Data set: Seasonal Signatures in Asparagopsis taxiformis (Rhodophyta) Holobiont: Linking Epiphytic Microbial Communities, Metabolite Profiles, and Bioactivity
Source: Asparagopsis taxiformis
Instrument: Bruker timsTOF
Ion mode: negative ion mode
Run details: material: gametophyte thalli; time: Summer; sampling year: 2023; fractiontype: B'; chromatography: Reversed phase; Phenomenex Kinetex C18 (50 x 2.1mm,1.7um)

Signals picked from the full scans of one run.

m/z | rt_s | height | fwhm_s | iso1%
448.7076 | 397 | 2.2e3 | 5 | -
467.0900 | 397 | 1.9e3 | 9 | -
204.9707 | 398 | 2.2e3 | 236 | -
431.1710 | 399 | 2.5e3 | 5 | -
403.1763 | 399 | 1.7e3 | 9 | -
447.1660 | 399 | 1.6e3 | 7 | -
172.8432 | 399 | 1.6e3 | 37 | -
423.1397 | 400 | 1.4e3 | 19 | -
513.0779 | 402 | 2.8e3 | 19 | -
429.1556 | 402 | 1.6e3 | 14 | -
612.7968 | 406 | 2.2e3 | 48 | -
500.8160 | 406 | 1.3e3 | 18 | -
194.0824 | 410 | 1.9e3 | 5 | -
244.8750 | 410 | 1.9e3 | 83 | -
546.8251 | 410 | 1.9e3 | 42 | -
458.8293 | 411 | 1.0e3 | 13 | -
359.1864 | 414 | 2.4e3 | 4 | -
457.1253 | 415 | 1.9e3 | 7 | -
351.1610 | 415 | 1.8e3 | 6 | -
333.2078 | 416 | 1.5e3 | 4 | -
178.9030 | 416 | 1.3e3 | 13 | -
293.2121 | 417 | 1.6e3 | 8 | -
118.9269 | 417 | 1.3e3 | 8 | -
318.2188 | 418 | 2.4e3 | 6 | -
465.1050 | 419 | 2.6e3 | 5 | -
467.1026 | 419 | 2.5e3 | 5 | -
423.1525 | 419 | 2.4e3 | 5 | -
522.8063 | 419 | 1.4e3 | 28 | -
236.1055 | 419 | 1.3e3 | 10 | -
144.9754 | 422 | 2.3e3 | 59 | -
344.8281 | 422 | 2.0e3 | 8 | -
134.9730 | 422 | 1.4e3 | 14 | -
392.8549 | 423 | 1.6e3 | 53 | -
319.2255 | 423 | 1.5e3 | 8 | -
555.2841 | 425 | 2.5e3 | 6 | -
288.8878 | 426 | 1.5e3 | 46 | -
239.2018 | 427 | 2.5e3 | 4 | -
184.9680 | 427 | 1.4e3 | 36 | -
271.2281 | 427 | 1.2e3 | 4 | -
434.8482 | 428 | 1.5e3 | 29 | -
239.1654 | 429 | 2.4e3 | 7 | -
471.1411 | 429 | 2.3e3 | 8 | -
449.1591 | 429 | 1.7e3 | 6 | -
144.9649 | 430 | 1.3e3 | 8 | -
317.2115 | 437 | 1.6e3 | 33 | -
180.9261 | 438 | 1.4e3 | 36 | -
257.0950 | 440 | 2.4e3 | 4 | -
469.2807 | 440 | 1.9e3 | 14 | -
499.3102 | 441 | 2.3e3 | 5 | -
221.1543 | 441 | 1.2e3 | 21 | -
379.1922 | 444 | 1.9e3 | 8 | -
253.2172 | 445 | 2.4e3 | 11 | -
287.2230 | 445 | 2.2e3 | 56 | -
485.1561 | 445 | 1.6e3 | 9 | -
352.8632 | 446 | 2.4e3 | 173 | -
310.9349 | 448 | 1.4e3 | 9 | -
412.9163 | 449 | 2.2e3 | 4 | -
410.9180 | 449 | 1.8e3 | 4 | -
333.2199 | 451 | 2.6e3 | 6 | -
355.2022 | 451 | 2.1e3 | 6 | -
134.9732 | 451 | 1.6e3 | 27 | -
172.8430 | 451 | 1.4e3 | 43 | -
469.2382 | 454 | 1.3e3 | 9 | -
456.8650 | 455 | 2.3e3 | 4 | -
286.8908 | 455 | 2.0e3 | 105 | -
345.2070 | 455 | 1.7e3 | 5 | -
184.9676 | 455 | 1.3e3 | 13 | -
138.9105 | 456 | 1.3e3 | 22 | -
569.6211 | 457 | 2.0e3 | 9 | -
381.2311 | 458 | 2.2e3 | 5 | -
507.1958 | 459 | 1.7e3 | 5 | -
772.8666 | 464 | 2.8e3 | 7 | -
896.7825 | 464 | 2.8e3 | 9 | -
359.0629 | 464 | 2.3e3 | 7 | -
517.0602 | 464 | 2.2e3 | 13 | -
868.7969 | 465 | 1.4e3 | 5 | -
804.8476 | 465 | 1.2e3 | 6 | -
351.2179 | 471 | 2.7e3 | 10 | -
611.0111 | 471 | 2.6e3 | 8 | -
708.9392 | 471 | 2.1e3 | 8 | -
644.9900 | 471 | 2.0e3 | 5 | -
690.9389 | 471 | 1.1e3 | 6 | -
210.8872 | 473 | 1.2e3 | 15 | -
295.2276 | 474 | 1.6e3 | 7 | -
343.2678 | 477 | 1.3e3 | 11 | -
138.9106 | 478 | 1.4e3 | 12 | -
221.1545 | 478 | 1.4e3 | 15 | -
392.8552 | 480 | 1.2e3 | 12 | -
441.0930 | 481 | 1.7e3 | 4 | -
425.0568 | 482 | 2.1e3 | 6 | -
331.2043 | 482 | 1.6e3 | 18 | -
180.9260 | 483 | 1.6e3 | 28 | -
383.1748 | 483 | 1.1e3 | 10 | -
118.9269 | 485 | 1.9e3 | 100 | -
188.9054 | 485 | 1.2e3 | 10 | -
335.2238 | 486 | 2.1e3 | 7 | -
442.9009 | 493 | 2.6e3 | 10 | -
325.2755 | 493 | 2.4e3 | 12 | -
898.7972 | 493 | 2.3e3 | 7 | -
930.7426 | 493 | 1.9e3 | 6 | -
932.7400 | 493 | 1.9e3 | 5 | -
900.7943 | 493 | 1.7e3 | 5 | -
870.8115 | 493 | 1.6e3 | 5 | -
808.8601 | 495 | 2.8e3 | 8 | -
511.3273 | 496 | 2.8e3 | 20 | -
364.2859 | 496 | 2.2e3 | 7 | -
469.2384 | 497 | 2.8e3 | 67 | -
443.1411 | 497 | 2.4e3 | 43 | -
535.2115 | 497 | 1.7e3 | 51 | -
345.2829 | 499 | 1.4e3 | 13 | -
433.3316 | 501 | 1.9e3 | 7 | -
559.2134 | 504 | 2.6e3 | 5 | -
499.1919 | 504 | 2.4e3 | 6 | -
512.3260 | 504 | 1.4e3 | 6 | -
438.8185 | 505 | 2.8e3 | 6 | -
435.0601 | 505 | 1.9e3 | 5 | -
134.9732 | 507 | 2.7e3 | 65 | -
156.9553 | 507 | 1.4e3 | 20 | -
240.0788 | 507 | 1.3e3 | 12 | -
695.0263 | 509 | 1.9e3 | 6 | -
343.2675 | 514 | 2.7e3 | 42 | -
624.9628 | 514 | 1.6e3 | 7 | -
335.2225 | 515 | 2.3e3 | 10 | -
369.2804 | 515 | 2.1e3 | 46 | -
327.1794 | 516 | 1.6e3 | 26 | -
446.3384 | 518 | 1.8e3 | 6 | -
365.2182 | 518 | 1.8e3 | 30 | -
802.8945 | 519 | 2.4e3 | 18 | -
764.9199 | 519 | 2.4e3 | 20 | -
892.8305 | 519 | 1.2e3 | 6 | -
419.0291 | 521 | 1.8e3 | 7 | -
894.7663 | 522 | 1.8e3 | 6 | -
430.2492 | 523 | 1.8e3 | 62 | -
403.2883 | 523 | 1.4e3 | 32 | -
299.0444 | 523 | 1.4e3 | 15 | -
395.2432 | 525 | 1.9e3 | 5 | -
116.9724 | 525 | 1.9e3 | 64 | -
522.3806 | 526 | 2.8e3 | 13 | -
481.3317 | 526 | 2.4e3 | 12 | -
489.2681 | 526 | 2.4e3 | 80 | -
172.9579 | 526 | 1.9e3 | 104 | -
270.2517 | 526 | 1.5e3 | 9 | -
463.0881 | 529 | 2.2e3 | 8 | -
404.2930 | 531 | 2.7e3 | 9 | -
254.2488 | 532 | 1.9e3 | 20 | -
521.2190 | 532 | 1.6e3 | 35 | -
406.2893 | 532 | 1.4e3 | 11 | -
319.2280 | 534 | 1.7e3 | 10 | -
626.9790 | 535 | 2.4e3 | 11 | -
664.9536 | 535 | 2.4e3 | 15 | -
662.9546 | 535 | 2.3e3 | 13 | -
448.2426 | 535 | 1.7e3 | 20 | -
523.2168 | 535 | 1.2e3 | 15 | -
411.2576 | 537 | 2.3e3 | 74 | -
379.2086 | 537 | 2.2e3 | 7 | -
501.1946 | 539 | 2.7e3 | 10 | -
154.9473 | 539 | 2.3e3 | 87 | -
488.2569 | 539 | 2.1e3 | 18 | -
503.1931 | 539 | 2.1e3 | 12 | -
468.2328 | 539 | 1.7e3 | 48 | -
425.1861 | 539 | 1.6e3 | 37 | -
282.2803 | 539 | 1.5e3 | 15 | -
411.1699 | 541 | 1.8e3 | 16 | -
804.9099 | 541 | 1.6e3 | 11 | -
681.3210 | 541 | 1.5e3 | 16 | -
802.9111 | 543 | 2.1e3 | 17 | -
489.1899 | 543 | 1.4e3 | 39 | -
534.3807 | 544 | 2.6e3 | 21 | -
640.3026 | 544 | 2.3e3 | 31 | -
476.2755 | 544 | 2.3e3 | 29 | -
688.3147 | 544 | 2.1e3 | 39 | -
575.1643 | 544 | 1.9e3 | 7 | -
766.9343 | 544 | 1.7e3 | 12 | -
677.2760 | 544 | 1.3e3 | 7 | -
547.1411 | 546 | 2.0e3 | 10 | -
517.2910 | 546 | 1.5e3 | 19 | -
477.3576 | 548 | 2.3e3 | 14 | -
496.2816 | 548 | 1.8e3 | 25 | -
702.3306 | 548 | 1.8e3 | 28 | -
138.9400 | 549 | 2.7e3 | 95 | -
363.2515 | 549 | 2.4e3 | 7 | -
666.3015 | 549 | 1.9e3 | 27 | -
658.9871 | 551 | 1.5e3 | 16 | -
571.0955 | 553 | 2.7e3 | 18 | -
254.2137 | 553 | 2.3e3 | 13 | -
656.9907 | 553 | 2.2e3 | 20 | -
760.9257 | 557 | 2.6e3 | 20 | -
238.9128 | 557 | 1.9e3 | 20 | -
828.8905 | 560 | 2.5e3 | 15 | -
529.0777 | 560 | 2.5e3 | 15 | -
184.8638 | 562 | 1.4e3 | 9 | -
465.2247 | 564 | 1.3e3 | 11 | -
654.3010 | 566 | 2.8e3 | 23 | -
140.9380 | 566 | 2.6e3 | 104 | -
640.2892 | 566 | 2.5e3 | 13 | -
555.3905 | 566 | 1.8e3 | 9 | -
457.2955 | 568 | 2.0e3 | 9 | -
240.7923 | 570 | 2.4e3 | 123 | -
236.1057 | 570 | 1.2e3 | 37 | -
196.9019 | 570 | 1.2e3 | 17 | -
223.1339 | 572 | 2.3e3 | 9 | -
528.2687 | 572 | 1.5e3 | 8 | -
468.2497 | 573 | 2.4e3 | 9 | -
331.2048 | 573 | 2.1e3 | 15 | -
605.4782 | 575 | 1.9e3 | 61 | -
418.3431 | 577 | 1.5e3 | 17 | -
316.7395 | 579 | 2.0e3 | 19 | -
308.2637 | 581 | 1.7e3 | 9 | -
507.3694 | 581 | 1.4e3 | 11 | -
315.2097 | 583 | 2.4e3 | 11 | -
466.3104 | 583 | 1.2e3 | 9 | -
523.3933 | 585 | 2.2e3 | 41 | -
531.0937 | 587 | 2.3e3 | 8 | -
563.2491 | 587 | 1.5e3 | 34 | -
634.2774 | 589 | 2.6e3 | 9 | -
677.2837 | 589 | 2.4e3 | 22 | -
435.2971 | 589 | 1.9e3 | 126 | -
678.2785 | 590 | 2.6e3 | 15 | -
536.2953 | 590 | 2.5e3 | 15 | -
459.3478 | 590 | 2.4e3 | 8 | -
561.2107 | 590 | 2.1e3 | 7 | -
783.4669 | 590 | 1.8e3 | 9 | -
456.2712 | 590 | 1.5e3 | 9 | -
531.3715 | 590 | 1.3e3 | 13 | -
666.3027 | 592 | 2.7e3 | 19 | -
650.2458 | 592 | 2.0e3 | 7 | -
508.2632 | 592 | 2.0e3 | 7 | -
656.2969 | 592 | 1.9e3 | 11 | -
345.2208 | 594 | 2.5e3 | 30 | -
523.3475 | 594 | 1.9e3 | 7 | -
511.2591 | 594 | 1.1e3 | 11 | -
578.2269 | 596 | 2.8e3 | 11 | -
188.9054 | 596 | 2.2e3 | 43 | -
429.2130 | 598 | 1.4e3 | 47 | -
786.8746 | 600 | 1.8e3 | 9 | -
487.3427 | 601 | 2.7e3 | 11 | -
421.2811 | 601 | 1.8e3 | 105 | -
752.8940 | 601 | 1.7e3 | 11 | -
788.8702 | 601 | 1.4e3 | 9 | -
840.8237 | 603 | 2.7e3 | 9 | -
429.3374 | 603 | 2.5e3 | 11 | -
547.0442 | 603 | 2.3e3 | 7 | -
495.3693 | 603 | 2.3e3 | 22 | -
935.5941 | 603 | 2.2e3 | 9 | -
925.5653 | 603 | 1.8e3 | 11 | -
485.4571 | 603 | 1.5e3 | 19 | -
567.0672 | 605 | 2.5e3 | 15 | -
741.5162 | 605 | 2.0e3 | 13 | -
277.1820 | 605 | 1.2e3 | 9 | -
466.3102 | 607 | 1.4e3 | 24 | -
332.7280 | 609 | 2.0e3 | 11 | -
648.2485 | 611 | 2.1e3 | 17 | -
674.2974 | 611 | 1.7e3 | 9 | -
220.1473 | 611 | 1.5e3 | 11 | -
334.7260 | 611 | 1.4e3 | 11 | -
840.4774 | 611 | 1.2e3 | 36 | -
556.2677 | 611 | 1.1e3 | 13 | -
218.8309 | 615 | 2.5e3 | 154 | -
367.2622 | 615 | 1.8e3 | 45 | -
493.3536 | 615 | 1.3e3 | 15 | -
294.1795 | 617 | 1.7e3 | 41 | -
698.3103 | 617 | 1.3e3 | 8 | -
495.3169 | 617 | 1.1e3 | 17 | -
137.8918 | 618 | 1.6e3 | 30 | -
555.2668 | 620 | 2.1e3 | 123 | -
635.2475 | 620 | 1.7e3 | 23 | -
411.1691 | 622 | 1.9e3 | 115 | -
626.5067 | 622 | 1.3e3 | 19 | -
446.3647 | 624 | 2.8e3 | 9 | -
677.2792 | 624 | 2.4e3 | 36 | -
678.2774 | 624 | 2.1e3 | 34 | -
487.3962 | 624 | 1.3e3 | 13 | -
733.4335 | 624 | 1.1e3 | 21 | -
449.3634 | 626 | 2.8e3 | 19 | -
397.3319 | 626 | 2.4e3 | 13 | -
681.4105 | 626 | 2.2e3 | 8 | -
665.5355 | 626 | 1.7e3 | 58 | -
556.3030 | 626 | 1.7e3 | 13 | -
378.2965 | 626 | 1.2e3 | 36 | -
789.5708 | 628 | 1.8e3 | 23 | -
679.2759 | 628 | 1.6e3 | 70 | -
751.4763 | 630 | 2.2e3 | 32 | -
653.5358 | 630 | 1.6e3 | 40 | -
469.2294 | 630 | 1.2e3 | 23 | -
775.5554 | 630 | 1.1e3 | 11 | -
625.5044 | 632 | 2.6e3 | 38 | -
489.3590 | 632 | 2.5e3 | 47 | -
684.2935 | 632 | 2.2e3 | 49 | -
320.9983 | 632 | 1.8e3 | 26 | -
605.4782 | 634 | 2.9e3 | 36 | -
759.5241 | 634 | 2.8e3 | 13 | -
622.3124 | 634 | 2.6e3 | 11 | -
498.2979 | 634 | 2.5e3 | 17 | -
421.1487 | 634 | 2.0e3 | 92 | -
121.0296 | 634 | 1.8e3 | 28 | -
475.3243 | 634 | 1.8e3 | 8 | -
975.4219 | 635 | 1.7e3 | 19 | -
733.4672 | 635 | 1.7e3 | 8 | -
277.1812 | 635 | 1.7e3 | 32 | -
468.2348 | 635 | 1.6e3 | 28 | -
130.9924 | 635 | 1.2e3 | 9 | -
695.4748 | 637 | 2.8e3 | 24 | -
214.8350 | 637 | 2.6e3 | 108 | -
487.3650 | 637 | 1.6e3 | 36 | -
751.5358 | 637 | 1.4e3 | 30 | -
271.2279 | 637 | 1.4e3 | 42 | -
475.3429 | 639 | 2.5e3 | 51 | -
585.3598 | 639 | 2.2e3 | 72 | -
461.3284 | 639 | 1.8e3 | 11 | -
589.2426 | 639 | 1.6e3 | 23 | -
769.4848 | 639 | 1.4e3 | 17 | -
523.3398 | 639 | 1.3e3 | 42 | -
721.4986 | 641 | 2.8e3 | 30 | -
549.4226 | 641 | 2.6e3 | 57 | -
721.2981 | 641 | 2.4e3 | 9 | -
598.4600 | 641 | 2.3e3 | 9 | -
523.3938 | 641 | 2.2e3 | 58 | -
728.2564 | 641 | 2.2e3 | 8 | -
609.4367 | 641 | 1.9e3 | 9 | -
503.3722 | 641 | 1.7e3 | 13 | -
729.4359 | 641 | 1.7e3 | 17 | -
743.5305 | 641 | 1.6e3 | 11 | -
557.4423 | 641 | 1.4e3 | 9 | -
691.5189 | 643 | 2.3e3 | 53 | -
525.3572 | 643 | 1.9e3 | 15 | -
1046.5187 | 643 | 1.8e3 | 30 | -
591.4297 | 643 | 1.8e3 | 64 | -
514.3607 | 643 | 1.6e3 | 63 | -
671.2957 | 643 | 1.3e3 | 19 | -
773.5335 | 645 | 2.5e3 | 9 | -
523.3907 | 645 | 2.2e3 | 50 | -
711.4224 | 645 | 2.2e3 | 9 | -
864.5207 | 645 | 2.0e3 | 58 | -
352.2860 | 645 | 1.9e3 | 8 | -
505.3886 | 645 | 1.6e3 | 15 | -
487.2682 | 645 | 1.6e3 | 62 | -
555.3084 | 645 | 1.4e3 | 11 | -
420.1524 | 645 | 1.1e3 | 21 | -
605.4457 | 647 | 2.5e3 | 51 | 48
186.9264 | 647 | 2.5e3 | 30 | -
515.2815 | 647 | 2.5e3 | 81 | -
365.2183 | 647 | 2.4e3 | 66 | -
773.6330 | 647 | 2.4e3 | 70 | -
732.3296 | 647 | 1.7e3 | 21 | -
533.3039 | 647 | 1.7e3 | 9 | -
733.4342 | 647 | 1.4e3 | 15 | -
850.5056 | 647 | 1.4e3 | 21 | -
550.3853 | 649 | 2.6e3 | 63 | -
840.4773 | 649 | 1.7e3 | 13 | -
539.3916 | 649 | 1.6e3 | 40 | -
804.4995 | 649 | 1.6e3 | 47 | -
845.6361 | 650 | 2.7e3 | 46 | 68
746.3455 | 650 | 2.7e3 | 24 | -
237.0985 | 650 | 2.4e3 | 84 | -
718.6090 | 650 | 2.4e3 | 37 | 73
425.1848 | 650 | 2.2e3 | 59 | -
718.5786 | 650 | 2.1e3 | 24 | -
765.5564 | 650 | 2.0e3 | 33 | -
719.7493 | 650 | 1.7e3 | 11 | -
719.4462 | 650 | 1.7e3 | 11 | -
718.8728 | 650 | 1.7e3 | 7 | 110
236.1053 | 650 | 1.5e3 | 76 | -
719.0998 | 650 | 1.5e3 | 11 | -
611.3831 | 652 | 2.8e3 | 51 | 53
523.2757 | 652 | 2.7e3 | 9 | -
1211.7519 | 652 | 2.6e3 | 11 | 85
507.0304 | 652 | 2.4e3 | 30 | -
611.4533 | 652 | 2.4e3 | 17 | -
669.6049 | 652 | 2.0e3 | 51 | -
669.4097 | 652 | 2.0e3 | 32 | -
199.1704 | 652 | 1.9e3 | 79 | -
719.4872 | 652 | 1.9e3 | 19 | -
719.6867 | 652 | 1.8e3 | 7 | -
718.6918 | 652 | 1.7e3 | 8 | 97
755.5280 | 654 | 2.5e3 | 49 | 59
724.4557 | 654 | 2.5e3 | 87 | -
311.1172 | 654 | 2.5e3 | 72 | -
731.6268 | 654 | 2.2e3 | 55 | -
647.3060 | 654 | 2.1e3 | 66 | -
411.3477 | 654 | 2.0e3 | 13 | -
917.4418 | 654 | 1.8e3 | 15 | -
723.4957 | 654 | 1.7e3 | 41 | -
569.2822 | 654 | 1.7e3 | 46 | -
717.5722 | 654 | 1.7e3 | 38 | -
253.0934 | 654 | 1.7e3 | 44 | -
755.4267 | 654 | 1.6e3 | 36 | -
174.0770 | 654 | 1.6e3 | 43 | -
717.4358 | 654 | 1.6e3 | 19 | -
683.4230 | 654 | 1.5e3 | 15 | -
601.3539 | 654 | 1.3e3 | 26 | -
710.2638 | 656 | 2.7e3 | 26 | -
613.3286 | 656 | 2.7e3 | 59 | -
523.1251 | 656 | 2.7e3 | 15 | -
443.1415 | 656 | 2.5e3 | 63 | -
101.9336 | 656 | 2.5e3 | 76 | -
517.2820 | 656 | 1.9e3 | 41 | -
1026.5735 | 656 | 1.8e3 | 15 | -
795.5498 | 656 | 1.8e3 | 22 | -
720.5542 | 656 | 1.8e3 | 31 | -
455.2711 | 656 | 1.6e3 | 38 | -
